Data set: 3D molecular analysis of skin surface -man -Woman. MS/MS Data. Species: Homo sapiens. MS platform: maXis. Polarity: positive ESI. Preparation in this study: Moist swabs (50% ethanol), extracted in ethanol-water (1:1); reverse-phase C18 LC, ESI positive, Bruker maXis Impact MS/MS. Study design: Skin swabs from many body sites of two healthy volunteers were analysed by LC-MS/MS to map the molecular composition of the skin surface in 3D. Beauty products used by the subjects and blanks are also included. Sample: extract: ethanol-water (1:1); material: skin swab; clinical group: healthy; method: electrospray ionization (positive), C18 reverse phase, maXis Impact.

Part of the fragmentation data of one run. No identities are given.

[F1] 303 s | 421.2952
123.042 20
157.083 24
185.114 15
205.084 11
207.137 23
211.140 16
213.115 19
240.236 19
252.153 22
254.729 14
276.209 17
276.232 8
277.169 19
279.154 23
281.107 24
298.098 26
305.181 19
327.832 20
329.160 21
332.919 16
333.394 11
339.319 27
347.344 8
367.229 23
370.271 21
374.226 19
376.219 15
401.205 18
405.190 24
418.840 16
419.192 23
419.231 23
419.272 43
421.296 100

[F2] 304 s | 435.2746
95.050 12
107.047 17
122.974 12
223.140 15
229.141 15
235.121 19
251.086 12
260.026 12
263.169 17
277.142 14
301.091 12
305.163 12
318.170 14
328.098 17
332.878 17
337.195 13
353.944 17
365.274 15
366.138 21
373.848 13
375.250 12
376.091 18
377.236 16
379.159 13
389.200 18
391.205 15
393.744 19
399.239 17
418.245 15
419.239 18
419.284 15
421.287 13
433.114 14
433.187 15
433.254 26
435.270 100

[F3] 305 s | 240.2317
105.040 28
127.071 49
146.012 26
156.803 18
163.078 42
188.151 27
202.029 24
219.189 21
220.077 27
221.825 20
223.173 18
240.228 100

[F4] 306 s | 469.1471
95.085 30
99.042 33
121.098 30
155.083 28
166.093 36
178.073 50
193.050 34
194.105 50
195.094 35
209.118 32
222.125 37
249.153 29
251.149 36
278.177 36
289.213 36
301.150 37
321.138 39
336.209 33
337.963 38
358.169 42
371.247 38
377.273 32
401.129 51
411.136 28
412.113 35
431.298 53
435.238 31
435.283 35
444.244 39
454.145 41
455.189 40
455.257 43
466.242 60
466.559 46
467.217 36
469.143 100

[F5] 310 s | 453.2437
77.913 27
116.010 15
119.078 23
162.136 21
163.116 15
209.051 16
212.777 13
233.066 17
239.084 20
245.144 16
291.852 13
294.230 18
309.139 15
331.028 18
335.224 18
336.676 22
339.219 21
341.235 15
362.661 16
388.870 15
391.228 15
395.187 21
413.273 17
414.257 30
416.265 16
417.126 18
433.305 13
434.349 13
436.218 20
437.312 17
439.237 14
449.685 14
451.212 19
451.260 23
451.392 12
453.248 100

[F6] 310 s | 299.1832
105.071 33
107.845 33
120.995 35
135.123 46
145.121 28
156.111 39
168.061 43
182.028 45
205.099 49
213.033 36
213.762 66
227.905 18
239.235 41
240.236 33
247.090 36
247.127 40
251.237 35
257.250 62
266.241 39
284.251 32
299.180 100

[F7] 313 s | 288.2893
111.071 8
133.983 16
136.966 8
153.074 13
157.122 13
177.158 12
179.068 13
197.131 17
213.146 16
218.062 10
237.854 13
237.876 7
245.089 11
245.135 16
255.174 6
261.186 13
265.148 20
265.222 3
270.280 14
272.158 19
273.186 16
285.276 10
286.285 17
288.294 100

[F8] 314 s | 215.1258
105.056 100
111.975 29
113.062 36
139.092 46
149.135 38
176.105 25
177.065 42
185.097 42
193.075 34
197.159 38
197.987 50
213.146 21

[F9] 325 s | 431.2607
109.064 11
149.019 6
157.035 9
183.123 8
192.034 10
201.105 10
212.119 7
226.216 7
230.245 7
231.052 8
232.164 8
233.151 8
241.178 10
242.853 10
243.005 9
259.160 11
263.071 12
274.112 6
287.148 8
295.218 11
297.129 7
309.153 9
318.216 8
320.243 6
332.914 8
351.189 13
368.136 10
369.260 7
381.242 8
384.217 8
395.254 8
413.235 11
413.286 11
422.182 11
429.232 8
431.257 100

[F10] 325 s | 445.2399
83.887 17
111.079 15
116.126 19
123.084 15
136.906 16
137.060 16
139.073 17
171.141 24
183.145 15
193.100 15
195.110 16
208.022 15
233.160 18
240.026 17
246.132 17
255.161 16
261.150 20
261.189 15
264.244 21
270.110 14
303.232 16
307.266 15
330.069 15
341.135 16
360.149 15
387.157 16
387.255 14
400.204 18
410.228 13
412.279 14
428.265 16
429.289 15
434.764 22
440.301 16
443.218 15
445.242 100

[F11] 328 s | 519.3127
110.033 22
120.036 22
128.946 26
155.016 19
155.113 28
159.084 17
177.023 21
193.086 27
221.034 19
230.037 21
245.132 19
280.192 21
284.161 16
303.101 16
314.196 16
344.844 26
347.210 27
351.256 18
364.210 16
371.213 20
379.190 18
379.248 20
389.172 20
393.279 16
431.211 18
441.250 20
453.356 19
482.684 17
490.261 21
490.918 16
495.936 23
498.497 21
502.375 18
516.354 16
517.301 77
519.310 100

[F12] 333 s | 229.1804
91.997 85
103.033 62
121.960 75
130.077 44
134.100 56
142.830 100
153.030 96
185.910 64
199.120 76
209.192 87
211.160 20
212.237 62
213.152 56

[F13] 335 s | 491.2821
109.064 25
125.097 23
149.055 22
171.130 22
207.102 20
221.138 28
236.108 24
236.135 23
236.169 22
249.121 28
255.132 23
261.109 26
285.151 24
291.179 26
316.160 20
322.798 22
331.206 22
361.131 24
375.200 30
378.740 21
380.194 24
414.318 22
426.721 20
431.206 20
443.317 22
454.246 21
467.289 22
471.248 23
471.321 22
473.363 24
475.205 29
475.339 36
488.794 23
489.264 98
489.323 30
489.772 100

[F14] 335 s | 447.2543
83.986 17
86.909 13
95.085 21
101.975 13
119.109 18
171.143 18
191.100 18
249.234 13
273.091 18
287.205 22
288.083 14
289.754 20
303.118 15
310.912 17
332.711 16
335.169 13
351.249 16
353.243 14
382.218 15
400.212 16
401.663 17
404.296 17
405.261 15
409.185 15
411.237 14
413.192 15
417.370 16
422.207 13
427.013 13
429.287 19
431.233 15
444.244 15
445.180 18
445.245 100
445.746 53
447.259 71

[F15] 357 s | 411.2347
99.055 10
117.093 10
125.095 9
137.132 9
139.981 8
145.987 13
151.111 13
154.125 12
164.119 10
179.142 11
191.138 9
212.113 12
223.131 8
237.216 8
261.224 13
265.141 11
265.751 10
299.129 9
303.277 8
311.130 10
321.045 12
324.667 9
327.237 9
331.216 9
351.233 11
364.289 10
368.140 11
371.239 12
392.315 10
394.285 9
401.982 14
405.485 8
409.214 25
409.261 9
409.354 11
411.234 100

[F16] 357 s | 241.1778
125.093 8
163.075 10
164.864 1
207.950 7
209.881 8
221.152 7
223.140 6
223.208 9
225.187 7
239.082 11
241.177 100

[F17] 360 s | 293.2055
149.058 13
158.112 12
190.056 15
211.088 10
219.109 4
229.120 9
231.155 14
251.199 13
252.273 17
257.040 10
257.193 12
272.999 18
275.202 21
277.142 19
277.181 15
291.159 15
291.193 15
291.264 14
293.207 100

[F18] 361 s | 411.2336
130.095 21
149.128 17
156.151 19
183.786 17
199.168 20
209.043 17
213.167 30
217.111 18
233.078 22
267.125 21
281.985 13
282.690 9
297.201 9
301.171 18
302.322 26
313.117 27
317.152 28
323.207 18
323.675 10
331.253 19
341.224 19
343.135 19
353.199 10
373.222 21
388.215 23
393.145 21
393.283 16
411.233 100

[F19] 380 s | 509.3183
149.091 54
167.105 48
179.150 64
197.108 57
220.130 62
227.204 100
233.120 52
236.172 57
243.148 60
253.196 57
291.192 48
346.145 52
347.228 72
357.133 48
363.264 48
393.183 54
393.278 53
444.311 48
475.369 49
487.229 52
490.587 52
490.926 72
490.961 78
496.946 80
499.812 59
500.275 57
500.324 53
505.614 59
506.751 57
507.321 90

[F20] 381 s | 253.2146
86.944 11
97.069 89
109.102 19
123.121 89
144.065 51
147.110 94
151.108 75
154.110 74
159.881 51
203.875 36
213.102 66
217.200 100
219.209 43
222.125 74
224.090 36
235.200 28
237.176 62
237.213 57
251.146 83
251.171 77
253.216 75

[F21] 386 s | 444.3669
93.025 12
102.946 13
129.077 12
155.070 10
171.135 16
193.075 11
193.188 14
197.086 10
209.045 12
215.048 11
220.942 19
223.812 9
232.801 8
271.033 6
283.259 24
288.154 16
288.789 15
293.210 7
299.256 11
319.182 5
333.219 13
351.260 11
357.152 17
365.140 12
366.213 10
368.235 12
370.093 11
383.279 12
387.156 13
397.913 4
401.886 4
404.327 13
405.365 8
412.933 13
442.488 9
444.365 100

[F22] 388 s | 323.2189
78.060 10
97.065 10
111.121 10
149.133 10
160.995 10
179.153 11
180.169 9
187.101 1
191.135 3
209.080 7
209.889 7
249.794 6
250.140 5
255.170 7
261.195 13
285.293 11
287.026 10
291.943 5
304.231 8
305.221 5
307.158 7
321.173 8
321.242 8
323.217 100

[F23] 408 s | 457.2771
107.055 17
111.043 19
130.013 15
135.047 18
140.030 16
160.059 12
163.146 13
201.139 23
209.080 21
249.181 17
255.221 16
261.266 18
277.198 19
293.216 12
294.131 12
297.159 13
308.296 14
320.125 15
320.877 12
333.208 18
334.208 17
334.299 13
348.969 13
352.054 15
361.267 16
367.174 18
368.185 12
374.155 12
405.308 13
419.238 12
423.290 13
439.299 14
454.386 16
455.210 14
455.298 14
457.272 100

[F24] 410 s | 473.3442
113.967 51
119.091 32
143.085 36
165.033 34
171.107 58
201.964 49
215.083 64
227.193 41
249.150 47
256.221 35
269.963 47
280.736 34
283.246 42
288.110 38
290.205 50
293.156 45
307.193 58
307.263 55
327.280 44
331.246 48
349.286 60
396.351 39
403.116 40
412.473 33
420.226 43
448.209 39
451.933 51
453.420 33
458.699 45
470.730 34
470.954 57
471.291 32
471.349 52
473.345 100

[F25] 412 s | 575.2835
93.067 28
123.042 22
133.086 24
151.115 29
165.094 24
177.116 23
199.097 23
210.111 27
215.128 25
230.738 29
249.121 22
255.234 23
257.240 30
261.131 22
265.140 24
283.177 28
283.262 22
291.233 35
326.237 31
332.163 24
363.306 22
379.158 23
382.265 22
393.211 23
416.293 22
455.330 25
494.483 23
495.387 56
540.314 24
552.322 22
552.668 31
558.354 25
564.716 26
572.364 23
573.398 41
575.282 100

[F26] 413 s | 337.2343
100.852 2
101.096 2
116.008 2
128.082 2
135.114 2
135.137 1
142.939 2
145.101 2
165.921 2
187.106 2
193.083 2
193.119 2
206.203 2
211.056 2
214.120 2
221.200 1
222.097 2
223.125 2
235.169 2
237.017 1
241.128 2
245.044 2
245.113 2
258.094 2
281.840 2
288.809 2
309.069 2
309.758 2
310.056 2
319.238 2
322.758 2
335.185 3
335.226 2
335.239 2
335.250 2
337.236 100

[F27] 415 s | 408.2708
149.045 12
164.948 15
180.022 8
182.138 8
189.036 11
191.176 16
223.134 15
257.043 8
257.107 11
275.200 11
279.140 10
295.223 12
301.277 9
333.226 8
337.231 10
342.957 8
343.222 8
347.331 11
348.252 10
351.278 9
358.231 12
366.133 15
373.247 11
386.017 10
386.127 9
386.917 15
393.988 14
406.230 17
406.264 11
408.272 100

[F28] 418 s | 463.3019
97.069 22
119.083 22
144.084 26
165.094 18
177.113 21
209.950 21
211.123 26
215.182 18
227.196 18
240.125 18
271.105 20
271.158 25
279.194 16
279.227 21
299.205 21
309.083 18
309.188 19
314.238 23
327.118 27
329.975 14
353.112 17
374.699 15
377.192 13
377.227 16
384.400 18
397.767 11
424.270 28
425.218 15
432.480 17
460.260 18
461.287 29
461.371 20
463.302 100

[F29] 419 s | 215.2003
82.110 27
109.108 17
115.068 23
117.089 19
121.109 12
131.107 15
133.097 21
137.134 19
142.065 19
143.102 18
145.125 25
177.166 50
195.130 15
215.199 100

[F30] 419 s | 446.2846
118.110 17
121.096 13
133.099 19
134.086 13
143.083 14
166.088 14
207.176 12
220.062 19
227.205 16
247.243 11
257.244 14
290.195 15
310.280 19
311.276 15
313.173 13
340.224 11
369.237 12
375.308 13
378.759 12
389.310 13
399.333 15
401.280 14
403.188 12
405.257 14
425.337 12
428.339 13
431.307 15
435.296 12
436.251 14
442.384 15
443.332 41
443.395 22
444.337 26
444.383 11
446.286 100
